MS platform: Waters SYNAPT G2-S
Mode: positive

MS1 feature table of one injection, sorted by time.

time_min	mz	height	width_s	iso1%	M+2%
9.14	739.372	2.3e3	21	-	-
9.14	779.893	1.9e3	30	-	-
9.22	811.397	3.9e3	25	-	-
9.22	622.293	3.1e3	30	-	-
9.22	729.367	2.6e3	30	-	-
9.22	779.055	2.6e3	55	-	-
9.22	681.349	2.3e3	44	-	-
9.22	804.418	2.2e3	26	-	-
9.22	777.363	2.0e3	44	-	-
9.28	753.356	7.2e3	25	-	-
9.28	764.354	5.3e3	30	-	-
9.28	846.407	4.1e3	22	-	-
9.28	835.431	2.8e3	17	-	-
9.37	808.415	7.8e3	21	-	-
9.37	761.353	6.3e3	25	47	-
9.37	815.417	6.3e3	25	-	-
9.37	711.360	4.1e3	51	-	-
9.37	690.341	3.1e3	60	-	-
9.37	649.337	3.1e3	42	-	-
9.37	811.379	2.6e3	37	-	-
9.43	830.420	4.4e3	30	-	-
9.43	297.058	4.1e3	86	-	-
9.49	718.370	7.9e3	21	-	-
9.49	750.366	5.0e3	30	-	-
9.58	791.398	6.1e3	21	-	-
9.58	767.359	4.6e3	16	-	-
9.58	751.375	4.2e3	16	-	-
9.72	843.406	7.8e3	31	86	-
9.72	822.400	6.3e3	48	-	-
9.79	849.410	7.8e3	31	-	-
9.79	842.053	7.7e3	27	-	-
9.79	760.370	7.4e3	31	-	-
9.79	796.394	6.5e3	23	-	-
9.88	792.380	6.7e3	31	-	-
9.94	769.370	7.8e3	36	-	-
9.94	764.899	7.7e3	47	-	-
9.94	742.365	6.7e3	31	-	-
9.94	810.393	5.7e3	44	-	-
10.01	734.363	7.9e3	17	-	-
10.01	838.410	7.8e3	40	-	-
10.01	818.407	7.7e3	44	-	-
10.01	830.448	6.7e3	31	-	-
10.09	834.398	7.1e3	36	-	-
10.16	825.686	7.9e3	22	-	-
10.16	833.411	7.5e3	31	-	-
10.16	825.417	5.6e3	35	-	-
10.24	829.431	4.3e3	39	-	-
10.31	826.881	6.2e3	30	-	-
10.31	824.097	3.7e3	25	-	-
10.39	848.115	7.2e3	52	-	-
10.39	848.502	6.4e3	57	-	-
10.39	848.281	5.0e3	47	-	-
10.39	836.691	4.8e3	25	-	-
10.60	817.425	3.3e3	34	-	-
10.60	842.668	2.7e3	39	-	-
10.66	822.931	8.0e3	18	-	-
10.66	847.227	2.9e3	30	-	-
10.66	838.301	2.3e3	30	-	-
10.75	830.799	4.7e3	21	-	-
10.75	818.395	4.3e3	27	-	-
10.75	845.297	3.4e3	34	-	-
10.75	830.148	3.1e3	34	-	-
10.75	815.185	2.3e3	25	-	-
10.96	447.269	3.8e3	39	-	-
11.02	366.138	7.1e3	30	-	-
11.02	828.862	4.8e3	48	-	-
11.02	393.222	4.3e3	52	-	-
11.02	843.642	3.0e3	57	-	-
11.02	204.086	2.8e3	30	-	-
11.02	831.119	2.4e3	35	-	-
11.11	631.344	6.8e3	34	-	-
11.11	763.405	5.5e3	57	-	-
11.11	814.407	3.1e3	30	-	-
11.11	834.276	2.9e3	26	-	-
11.11	848.064	2.9e3	69	-	-
11.11	308.091	2.7e3	39	-	-
11.11	835.716	2.5e3	57	-	-
11.17	173.132	6.5e3	51	-	-
11.17	375.212	5.1e3	51	-	-
11.17	781.407	3.9e3	48	-	-
11.17	844.555	3.7e3	35	-	-
11.17	848.810	2.9e3	30	-	-
11.17	827.104	2.8e3	21	-	-
11.17	837.522	2.7e3	43	-	-
11.25	245.153	7.4e3	30	-	-
11.25	145.101	6.3e3	60	-	-
11.25	133.101	6.1e3	42	-	-
11.25	161.132	5.9e3	51	-	-
11.25	255.210	4.3e3	43	-	-
11.25	848.543	3.2e3	39	-	-
11.25	846.260	3.0e3	39	-	-
11.25	839.294	2.8e3	26	-	-
11.31	303.230	8.0e3	46	-	-
11.31	487.301	7.7e3	30	-	-
11.31	417.222	5.9e3	35	-	-
11.31	814.418	3.0e3	26	-	-
11.40	377.227	5.0e3	26	-	-
11.46	187.148	6.4e3	21	-	-
11.46	201.163	5.5e3	51	-	-
11.46	175.148	5.0e3	55	-	-
11.46	629.327	4.2e3	16	-	-
11.46	502.295	3.8e3	25	-	-
11.46	215.179	3.7e3	56	-	-
11.52	189.163	4.5e3	21	-	-
11.52	109.101	3.2e3	127	-	-
11.52	229.158	3.2e3	26	-	-
11.52	239.178	3.1e3	34	-	-
11.52	183.117	2.7e3	30	-	-
11.52	273.184	2.5e3	34	-	-
11.52	225.163	2.5e3	42	-	-
11.61	275.200	4.7e3	26	-	-
11.61	542.322	3.4e3	22	-	-
11.61	401.226	3.2e3	42	-	-
11.61	177.163	2.8e3	60	-	-
11.61	272.936	2.2e3	39	-	-
11.67	351.215	2.1e3	42	-	-
11.75	271.205	5.0e3	37	-	-
11.75	597.337	4.9e3	22	-	-
11.75	456.316	3.8e3	26	-	-
11.75	843.452	2.7e3	17	69	-
11.75	373.197	2.1e3	46	-	-
11.75	263.163	1.9e3	30	-	-
11.75	472.310	1.9e3	39	-	-
11.75	205.158	1.5e3	39	-	-
11.75	136.062	1.2e3	52	-	-
11.81	844.053	8.1e3	26	-	-
11.81	431.313	7.9e3	17	-	-
11.81	560.331	7.2e3	35	30	-
11.81	253.194	4.4e3	51	-	-
11.81	409.309	4.4e3	56	-	-
11.81	395.293	4.3e3	46	-	-
11.81	469.291	4.0e3	68	-	-
11.81	393.276	3.3e3	42	-	-
11.81	532.300	2.9e3	30	-	-
11.81	333.204	2.8e3	42	-	-
11.81	427.318	2.6e3	39	-	-
11.81	413.265	2.0e3	30	-	-
11.81	560.264	1.7e3	42	-	-
11.90	491.112	7.2e3	26	41	-
11.90	511.307	6.6e3	21	-	-
11.90	556.298	6.1e3	30	-	-
11.90	357.203	5.9e3	30	-	-
11.90	405.166	5.5e3	17	-	-
11.90	399.212	5.1e3	35	30	-
11.90	582.313	4.1e3	47	-	-
11.90	319.225	3.5e3	39	-	-
11.90	441.297	2.2e3	42	-	-
11.90	786.602	2.2e3	26	-	-
11.90	345.203	2.1e3	26	-	-
11.90	191.179	1.4e3	39	-	-
11.96	536.331	7.4e3	25	-	-
11.96	315.052	6.8e3	44	29	-
11.96	350.253	5.9e3	25	-	-
11.96	808.575	3.8e3	35	-	-
11.96	341.209	3.2e3	21	-	-
11.96	273.006	2.7e3	39	-	-
11.96	343.225	2.5e3	33	-	-
11.96	820.522	2.2e3	44	-	-
11.96	645.297	1.9e3	25	-	-
11.96	454.297	1.1e3	35	-	-
12.02	249.184	7.6e3	21	-	-
12.02	194.959	5.4e3	44	-	-
12.02	107.085	4.9e3	16	-	-
12.02	213.970	2.1e3	39	-	-
12.02	214.968	1.4e3	30	-	-
12.10	253.996	4.8e3	44	-	-
12.10	315.194	4.7e3	12	-	-
12.10	196.975	3.4e3	47	-	-
12.10	226.986	2.4e3	39	-	-
12.10	361.200	2.4e3	17	-	-
12.10	639.283	2.2e3	33	-	-
12.10	413.134	1.9e3	33	-	-
12.10	141.983	1.2e3	30	-	-
12.16	267.210	4.0e3	22	-	-
12.16	805.553	4.0e3	35	-	-
12.16	752.516	3.8e3	30	-	-
12.16	795.511	3.5e3	30	-	-
12.16	321.241	3.1e3	60	-	-
12.16	287.199	2.4e3	55	-	-
12.16	100.957	2.2e3	60	-	-
12.16	819.510	2.0e3	30	-	-
12.16	844.521	1.9e3	21	-	-
12.16	124.965	1.8e3	42	-	-
12.16	238.001	1.2e3	21	-	-
12.25	369.277	7.1e3	12	-	-
12.25	285.221	6.4e3	17	-	-
12.25	518.285	5.0e3	12	-	-
12.25	289.215	4.8e3	22	-	-
12.25	307.188	4.5e3	17	-	-
12.25	139.988	3.0e3	77	-	-
12.25	293.210	2.3e3	39	-	-
12.31	283.204	2.9e3	30	-	-
12.31	769.555	1.5e3	30	-	-
12.31	251.091	1.3e3	26	-	-
12.39	383.329	5.1e3	16	-	-
12.39	365.319	2.8e3	21	-	-
12.45	129.069	2.4e3	21	-	-
12.66	137.009	3.0e3	47	-	-
12.66	340.161	3.0e3	63	-	-
12.66	197.044	2.1e3	51	-	-
